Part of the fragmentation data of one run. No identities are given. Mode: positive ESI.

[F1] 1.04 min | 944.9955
intense: [945.003]
moderate: [196.037 256.818 375.913 427.920 478.744 509.773 576.689 580.026 590.688 621.726 654.767 659.011 694.818 739.719 744.967 775.561 784.883 791.748 797.660 802.856 811.939 847.802 929.272]

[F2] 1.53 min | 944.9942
intense: [944.988]
moderate: [400.195 424.755 623.982 649.706 665.026 737.417 746.150 826.755 864.622]
faint: [337.073 584.703 634.794 657.695 662.752 699.515 755.655 813.655 843.737]

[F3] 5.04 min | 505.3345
intense: [505.336]
moderate: [277.021]
faint: [105.068 121.065 126.066 137.072 140.069 140.953 150.059 187.088 205.056 216.118 229.152 245.151 267.119 267.162 285.156 295.226 298.092 302.059 321.138 327.050 336.063 352.161 367.151 369.190 389.267 390.198 395.240 407.124 408.164 415.137 428.117 451.269 461.944 463.029]

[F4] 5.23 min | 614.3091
intense: [184.074]
moderate: [93.068 104.104 156.074 198.161 284.059 555.224]
faint: [163.085 169.081 195.111 201.000 211.034 217.066 249.119 258.857 269.134 309.033 342.047 360.095 369.121 381.141 382.066 386.332 402.222 404.781 436.947 446.241 458.979 475.058 493.018 500.804 513.219 517.923 599.319 612.367 614.302]

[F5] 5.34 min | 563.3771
intense: [563.373]
moderate: [184.078]
faint: [98.985 131.099 173.023 197.015 210.855 223.147 261.133 278.914 285.143 303.183 309.120 319.005 328.141 329.056 336.114 337.979 341.232 346.237 352.102 381.191 382.232 395.135 396.668 397.024 415.174 418.445 437.205 447.251 480.480 507.213 507.499 510.033 530.256 554.569]

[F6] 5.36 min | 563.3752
intense: [563.377]
moderate: [337.099]
faint: [104.099 105.117 119.081 133.103 140.065 149.835 159.119 177.007 181.071 184.069 215.015 223.040 253.114 269.177 275.033 283.193 296.869 299.089 303.976 304.899 355.152 357.054 368.259 393.030 411.710 413.155 445.113 489.103 505.241 507.213 507.262 508.086 515.240 561.369]

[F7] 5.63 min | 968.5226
intense: [358.195 429.232]
moderate: [261.147 359.197 696.075 752.358 803.706 922.007 922.998 939.595]
faint: [104.107 178.812 183.155 277.124 376.209 383.228 409.309 484.274 515.975 528.298 607.311 647.073 648.211 682.184 685.620 722.176 749.155 750.156 755.955 806.825 822.963 830.474 870.517 916.619 964.441 966.528]

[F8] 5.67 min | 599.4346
intense: [184.071]
moderate: [104.103 129.052 185.079 582.331]
faint: [97.989 98.983 117.086 117.997 119.055 124.998 147.078 173.099 176.109 181.025 201.130 204.936 206.156 210.047 223.875 238.041 238.990 258.109 264.155 269.118 309.172 359.123 379.176 404.981 409.985 446.250 520.274 528.961 537.231 541.220 560.996]

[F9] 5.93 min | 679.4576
intense: [679.461]
moderate: [184.075]
faint: [145.123 161.095 177.809 209.141 273.006 296.872 311.112 332.088 343.129 350.101 357.129 411.262 416.097 418.758 419.193 421.932 459.669 487.100 503.102 508.834 522.371 532.285 533.051 541.331 563.263 584.558 615.994 618.141 642.353 647.209 655.336 676.392 677.245 677.390]

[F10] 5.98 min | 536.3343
intense: [184.071]
moderate: [86.091 104.106 115.034 121.068 125.001 151.144 191.177 211.014 282.143 298.978 305.249 358.806 362.123 407.935 536.332]
faint: [155.097 191.065 214.959 219.120 227.014 238.928 257.088 263.035 305.075 308.949 353.801 364.298 365.095 365.167 366.681 367.164 419.197 441.191 487.350 518.321]

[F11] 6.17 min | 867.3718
intense: [453.165]
moderate: [454.175]
faint: [104.107 114.136 123.049 163.143 175.226 184.072 186.080 215.163 224.104 258.103 312.263 373.200 412.207 415.212 431.091 433.248 437.192 451.290 451.387 453.246 453.281 455.175 456.703 456.822 456.984 457.154 457.213 457.264 471.175 675.937 697.455 698.422 731.168 842.939]

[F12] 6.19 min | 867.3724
intense: [453.166]
moderate: [437.195 454.173]
faint: [141.130 161.131 184.073 211.109 252.147 264.103 367.218 415.198 437.242 451.303 453.258 453.866 454.255 454.476 455.166 456.167 456.393 457.296 492.317 526.677 551.129 565.133 629.062 635.415 680.430 693.791 719.391 754.387 809.176 825.537 849.445 850.495 851.416]

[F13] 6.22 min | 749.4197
intense: [437.193]
moderate: [184.071 438.200]
faint: [85.030 165.127 262.140 290.302 333.292 337.219 341.162 357.204 359.194 366.304 375.153 385.270 386.148 399.210 407.255 410.331 413.280 415.097 426.071 436.669 437.146 439.207 454.044 455.192 489.960 495.117 499.728 509.068 509.238 517.173 598.993 685.397 744.413]

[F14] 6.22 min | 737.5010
intense: [737.499]
moderate: [209.046 327.108 402.198 425.242 437.195 438.190]
faint: [104.104 109.102 148.989 196.057 216.106 228.981 261.268 287.143 348.122 395.177 419.026 423.199 426.777 427.220 527.335 534.296 579.341 584.342 590.393 641.291 649.158 651.109 656.176 658.301 681.240 697.245 706.313 718.399 721.098]

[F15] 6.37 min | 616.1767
intense: [616.176]
moderate: [557.164 558.166]
faint: [147.115 184.075 216.042 247.963 262.088 270.061 283.019 296.006 297.139 313.272 315.182 319.069 335.209 343.336 345.686 395.983 404.998 420.285 457.239 466.814 471.145 492.679 498.149 499.080 554.686 555.163 556.706 558.116 559.159 561.170 582.086 602.389 614.178]

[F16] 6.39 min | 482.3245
intense: [184.073]
moderate: [86.102 121.103 186.083 309.197 361.772]
faint: [62.019 91.056 113.066 124.997 146.104 149.135 173.052 185.070 199.147 201.087 204.959 221.037 239.095 244.237 263.045 277.081 285.180 297.166 300.255 313.159 317.214 320.050 324.142 357.152 364.955 369.106 369.148 416.199 466.196 479.161]

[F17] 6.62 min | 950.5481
intense: [184.074 590.318 591.318]
moderate: [104.107 185.077 400.338 531.337 532.251 532.308 568.340 590.417 592.329 948.528 950.544]
faint: [86.099 144.926 146.999 323.165 340.402 412.149 485.307 496.336 498.260 527.193 531.245 533.125 546.370 633.277 696.429 767.449 889.461 898.475 920.475 925.554 934.544 947.487]

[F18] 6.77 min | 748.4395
intense: [184.073]
faint: [104.110 113.993 121.927 140.064 162.104 185.078 186.099 243.048 273.239 281.276 284.013 309.152 333.208 357.192 397.313 401.118 443.165 458.200 509.077 519.322 538.370 563.348 570.310 573.371 593.362 595.388 660.266 696.432 698.411 729.401 730.409 730.518 732.415 732.457 748.436]

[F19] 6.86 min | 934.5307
intense: [184.074]
moderate: [518.321 519.315 544.347 916.518 932.526 934.520]
faint: [104.109 137.055 146.982 153.074 185.077 196.001 201.124 225.120 335.076 479.130 481.317 491.911 496.338 497.384 534.279 545.408 567.275 568.341 614.341 677.400 734.445 857.144 864.504 871.462 898.455 918.540 922.049 930.551 931.514]

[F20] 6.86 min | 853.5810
intense: [184.074 518.316 853.579]
moderate: [86.095 101.902 104.104 115.068 133.070 146.980 147.119 203.170 257.133 292.092 339.289 357.080 399.162 407.131 427.315 432.202 433.246 460.253 475.209 483.255 486.271 500.203 532.308 545.338 602.354 635.976 735.247 763.456 779.633 796.155 808.005 828.927 850.435]

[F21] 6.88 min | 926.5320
intense: [184.073 922.014]
moderate: [104.105 923.017 924.019 924.518 926.535]
faint: [98.987 110.080 117.068 124.069 199.066 226.087 281.202 314.272 341.307 371.190 372.213 444.718 482.740 489.375 499.270 518.319 519.331 551.899 552.347 580.341 693.078 866.456 867.479 904.520 905.483 922.087 922.545 923.562 924.587]

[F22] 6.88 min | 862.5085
intense: [184.073]
moderate: [485.258 518.322 544.337 545.335 601.360 862.506]
faint: [50.895 104.107 105.109 107.046 123.925 140.069 146.986 189.113 199.105 229.038 231.049 231.151 313.276 345.674 357.178 414.222 416.219 435.311 483.246 508.148 519.320 546.341 547.348 676.424 801.419 802.455 824.462 826.487 845.521]

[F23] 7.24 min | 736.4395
intense: [184.073]
moderate: [736.439]
faint: [82.074 86.095 139.066 154.830 157.017 157.099 171.070 185.075 186.074 193.087 197.085 269.108 328.094 341.308 349.226 357.155 360.205 365.219 389.207 389.235 409.199 413.353 414.289 415.243 421.225 445.247 477.350 478.353 496.339 524.360 545.371 553.362 733.524 734.448]

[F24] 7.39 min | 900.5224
intense: [184.073]
faint: [86.098 87.097 103.999 125.001 127.077 146.097 165.094 185.080 197.096 228.109 247.251 341.305 391.255 472.228 478.328 496.374 505.383 642.278 644.361 654.426 711.140 812.652 845.408 848.506 849.468 862.496 880.545 882.507 884.526 885.520 896.539 896.551 898.503 898.561 900.522]

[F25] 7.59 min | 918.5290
intense: [184.073]
moderate: [185.074 341.306 916.552]
faint: [105.117 132.011 257.143 296.122 341.121 342.308 425.324 456.746 479.230 506.343 517.674 518.353 556.208 572.272 604.380 632.437 672.484 681.328 857.467 859.458 863.445 866.468 884.603 898.495 898.584 899.508 900.511 900.554 914.511 914.546 915.532 918.525]

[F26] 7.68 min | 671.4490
intense: [347.219]
moderate: [184.073]
faint: [86.095 138.874 145.106 154.872 155.008 184.050 185.075 203.122 214.116 258.116 265.106 299.116 313.272 320.120 321.238 341.316 348.223 349.187 349.228 350.220 350.293 363.263 386.105 399.257 465.218 483.264 500.341 502.166 529.350 533.267 611.328 613.302 652.393 669.398]

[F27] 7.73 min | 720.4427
intense: [184.073]
moderate: [185.076 341.301 535.360 659.348 718.424 720.437]
faint: [86.097 123.040 133.061 161.055 232.887 265.009 268.268 274.289 283.016 284.117 306.143 307.309 313.269 348.219 377.100 399.242 407.117 420.994 440.350 441.689 447.309 513.360 541.377 559.406 571.307 660.356 660.406 661.352 716.460]

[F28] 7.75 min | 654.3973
intense: [184.074 463.339]
moderate: [185.076 464.347 506.358]
faint: [97.103 109.104 113.057 143.035 146.982 151.076 153.054 155.018 190.088 190.113 220.099 227.123 252.065 264.272 267.268 322.048 329.215 341.299 350.314 370.119 389.229 390.218 465.349 475.346 511.376 517.372 599.276 616.165 617.317 635.336 650.431]

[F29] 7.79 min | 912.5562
intense: [184.073]
moderate: [910.538]
faint: [86.097 102.066 104.109 185.078 341.303 524.372 539.399 560.831 677.451 708.444 709.460 711.487 712.423 726.436 759.835 786.487 816.510 849.448 850.443 851.468 852.478 858.472 890.461 890.521 893.521 894.540 895.508 896.542 897.557 898.585 905.507 908.518 909.533 912.556]

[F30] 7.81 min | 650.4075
intense: [184.072]
faint: [86.102 87.099 115.034 124.999 136.997 155.000 157.156 183.880 184.110 185.075 197.945 201.069 210.110 304.257 305.041 324.184 341.303 341.357 349.213 369.282 371.167 395.315 447.245 461.264 465.330 476.258 489.393 506.370 507.366 508.371 509.390 520.165 551.413 591.369 611.060]

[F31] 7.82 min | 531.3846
intense: [531.385]
faint: [122.960 136.063 140.072 163.036 173.020 176.069 184.071 185.076 203.939 205.053 221.990 249.220 257.018 257.085 263.061 278.087 310.817 323.154 333.266 342.301 350.120 370.838 381.346 384.115 389.067 402.274 412.109 434.163 457.196 459.362 470.912 477.848 506.364 517.286 529.354]

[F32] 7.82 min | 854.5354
intense: [184.074]
faint: [83.048 86.098 110.061 114.091 140.069 146.987 154.047 161.093 166.119 176.106 185.074 228.893 230.128 283.276 327.313 341.301 353.177 378.336 417.217 439.440 573.416 669.441 675.419 683.343 791.398 793.445 794.471 795.438 797.487 834.511 836.531 839.570 840.566 850.476 852.514]

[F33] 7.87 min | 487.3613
intense: [487.358]
faint: [73.994 109.102 125.006 157.012 162.053 163.072 167.082 184.077 198.102 205.059 207.036 223.040 235.057 243.219 252.997 254.095 255.043 259.008 262.049 263.161 265.174 265.245 277.001 289.117 299.013 299.278 342.298 358.061 358.231 371.007 381.091 399.162 435.133 442.182 471.335]

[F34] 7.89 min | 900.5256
intense: [184.073]
moderate: [185.079 884.518 896.529 898.525 898.581 900.525]
faint: [104.938 222.111 301.158 337.179 339.292 340.102 341.300 385.164 409.362 423.338 465.334 585.294 589.394 614.362 713.498 715.440 743.464 820.462 838.481 839.465 840.447 841.492 842.468 862.551 880.560 882.531 882.585 896.577 897.543]

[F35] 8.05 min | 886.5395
intense: [184.073]
moderate: [884.526 886.540]
faint: [85.916 101.057 117.070 128.053 172.908 183.939 185.077 279.176 280.103 298.161 308.125 319.164 327.183 341.301 367.168 413.323 443.248 496.175 498.367 544.712 607.370 614.299 632.371 648.397 671.505 832.467 832.503 832.551 853.551 869.539 871.518 872.522 883.509]

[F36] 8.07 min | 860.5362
intense: [184.073]
faint: [70.033 73.977 104.113 110.101 122.069 142.074 177.997 184.036 185.074 186.077 195.139 222.085 302.076 331.190 377.267 378.259 408.300 414.036 442.211 467.321 482.351 524.363 524.463 557.442 698.500 731.071 747.437 801.487 822.514 827.497 838.556 840.536 841.535 857.533 858.546]

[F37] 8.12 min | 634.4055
intense: [184.073]
moderate: [209.113 341.303 475.369]
faint: [100.074 131.071 150.141 155.043 162.070 166.043 172.096 178.125 185.092 188.076 192.006 220.131 229.038 234.050 267.265 303.051 312.259 342.303 366.141 368.098 378.131 391.337 420.192 463.320 479.329 491.376 493.388 493.477 495.396 501.347 632.392 634.407]

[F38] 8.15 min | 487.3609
intense: [487.360]
faint: [55.964 77.048 91.054 124.994 132.102 133.066 133.112 141.993 149.132 163.011 164.020 164.925 168.999 171.031 176.991 184.075 185.062 186.985 202.992 207.933 212.162 216.934 225.060 227.021 272.077 285.126 295.056 325.209 338.205 349.135 361.269 369.213 484.222 485.298 485.469]

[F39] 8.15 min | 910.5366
intense: [184.073]
faint: [73.896 166.083 167.012 273.180 531.401 548.295 565.327 648.419 667.365 672.394 683.281 711.501 752.418 785.456 802.439 833.460 848.459 854.462 874.446 876.530 877.223 878.556 880.411 889.642 892.354 892.536 894.537 895.564 896.570 897.736 906.517 907.500 908.499 908.545 910.542]

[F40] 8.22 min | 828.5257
intense: [184.073]
faint: [86.097 87.099 115.036 155.003 159.078 177.897 185.074 226.129 239.239 282.273 322.187 333.230 341.302 350.909 351.181 364.260 373.204 377.185 393.132 471.270 533.389 627.323 646.497 675.519 679.413 686.459 689.515 740.546 769.478 769.521 790.579 792.464 796.467 813.547 826.480]

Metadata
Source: Mus musculus
Instrument: maXis
Study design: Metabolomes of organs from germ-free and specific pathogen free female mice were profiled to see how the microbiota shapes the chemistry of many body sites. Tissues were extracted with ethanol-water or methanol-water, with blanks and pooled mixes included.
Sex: female
Health: healthy
Genotype: germ free
Extract: ethanol-water (9:1)
Method: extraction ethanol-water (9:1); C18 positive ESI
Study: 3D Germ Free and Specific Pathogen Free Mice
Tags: mouse
MassIVE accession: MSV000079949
